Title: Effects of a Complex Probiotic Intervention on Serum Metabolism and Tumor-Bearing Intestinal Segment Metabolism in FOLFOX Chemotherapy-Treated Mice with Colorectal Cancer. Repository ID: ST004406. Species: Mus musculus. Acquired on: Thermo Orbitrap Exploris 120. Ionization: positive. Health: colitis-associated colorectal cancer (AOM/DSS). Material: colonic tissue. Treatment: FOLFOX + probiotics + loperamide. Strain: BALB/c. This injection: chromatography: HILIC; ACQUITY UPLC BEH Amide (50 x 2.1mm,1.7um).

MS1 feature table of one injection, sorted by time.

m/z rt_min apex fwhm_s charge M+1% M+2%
508.376 1.73 1.4e6 5 1 33 -
183.061 1.73 1.1e6 28 - - -
76.618 1.73 7.9e5 3 - - -
1076.840 1.73 7.5e5 4 2 94 -
158.012 1.73 6.8e5 25 - - -
711.543 1.73 6.6e5 4 1 52 -
383.789 1.73 6.2e5 5 2 71 -
988.654 1.73 6.0e5 5 1 54 -
152.056 1.73 4.1e5 5 - - -
371.264 1.73 4.1e5 5 2 31 -
1064.840 1.73 3.9e5 3 2 164 -
813.615 1.73 3.6e5 6 - - -
76.730 1.73 3.1e5 4 - - -
703.077 1.73 2.8e5 3 - - -
206.077 1.73 2.6e5 21 - - -
687.541 1.73 2.5e5 4 - - -
552.400 1.73 2.3e5 3 - - -
827.510 1.73 2.2e5 5 - - -
160.045 1.73 2.2e5 11 - - -
179.118 1.73 2.0e5 30 - - -
452.394 1.73 1.9e5 15 - - -
634.479 1.73 1.8e5 3 - - -
185.059 1.73 1.8e5 21 - - -
199.039 1.73 1.8e5 11 - - -
570.355 1.74 1.3e6 5 - - -
87.044 1.74 1.1e6 5 - - -
494.360 1.74 1.1e6 5 1 25 -
166.051 1.74 6.6e5 26 - - -
727.515 1.74 5.0e5 4 - - -
1004.627 1.74 4.6e5 5 1 59 -
781.549 1.74 4.5e5 7 - - -
75.061 1.74 3.3e5 5 - - -
154.168 1.74 3.1e5 3 - - -
734.042 1.74 3.1e5 4 - - -
408.323 1.74 2.6e5 3 - - -
330.263 1.74 2.1e5 3 - - -
147.091 1.75 1.0e6 4 - - -
300.199 1.75 5.8e5 3 - - -
201.087 1.75 4.9e5 5 - - -
590.319 1.75 3.8e5 3 - - -
606.294 1.75 3.5e5 3 - - -
394.197 1.75 3.4e5 3 - - -
697.523 1.75 3.4e5 3 - - -
182.032 1.75 2.9e5 30 - - -
328.104 1.75 2.9e5 3 - - -
608.464 1.76 2.0e6 5 1 36 -
566.321 1.76 1.9e6 3 1 33 -
148.075 1.76 1.8e6 3 - - -
582.295 1.76 1.8e6 3 - - -
492.345 1.76 8.9e5 4 1 43 -
562.326 1.76 7.0e5 3 - - -
148.042 1.76 5.7e5 5 - - -
130.159 1.76 5.1e5 8 - - -
366.263 1.76 5.0e5 5 - - -
924.560 1.76 4.7e5 3 - - -
337.237 1.76 4.4e5 5 - - -
673.529 1.76 4.4e5 5 - - -
104.992 1.76 4.3e5 25 - - -
81.045 1.76 3.1e5 7 - - -
713.495 1.76 2.5e5 3 - - -
89.107 1.76 2.1e5 28 - - -
190.032 1.76 1.8e5 3 - - -
530.324 1.77 2.0e6 4 1 28 -
606.449 1.77 1.4e6 4 1 41 -
342.263 1.77 9.7e5 5 1 23 -
560.311 1.77 8.9e5 3 - - -
124.024 1.77 7.3e5 29 - - -
724.527 1.77 7.2e5 9 - - -
502.326 1.77 7.0e5 4 - - -
302.063 1.77 6.7e5 4 - - -
518.300 1.77 6.6e5 4 - - -
528.308 1.77 6.2e5 5 1 35 -
504.285 1.77 5.9e5 3 - - -
168.025 1.77 3.0e5 12 - - -
661.528 1.77 2.0e5 3 - - -
488.312 1.79 1.9e6 4 1 25 -
490.329 1.79 1.5e6 4 1 33 -
504.344 1.79 1.0e6 4 1 29 -
418.316 1.79 5.0e5 5 - - -
548.275 1.79 4.6e5 3 - - -
594.449 1.79 4.2e5 4 - - -
926.573 1.79 3.9e5 3 - - -
564.248 1.79 3.3e5 3 - - -
266.053 1.79 3.0e5 3 - - -
486.295 1.80 2.8e6 4 1 27 -
309.090 1.80 2.4e6 6 1 16 -
909.545 1.80 1.7e6 3 1 48 17
502.269 1.80 1.6e6 4 1 27 -
925.517 1.80 1.3e6 3 1 47 23
542.322 1.80 1.1e6 5 1 26 -
928.584 1.80 7.6e5 3 1 38 -
907.530 1.80 5.4e5 4 1 55 -
558.295 1.80 5.2e5 4 - - -
831.693 1.80 4.6e5 5 1 57 -
592.433 1.80 4.2e5 3 - - -
923.503 1.80 4.1e5 3 - - -
930.598 1.80 3.4e5 3 - - -
250.080 1.80 3.3e5 3 - - -
132.076 1.80 2.6e5 9 - - -
540.247 1.80 2.4e5 3 - - -
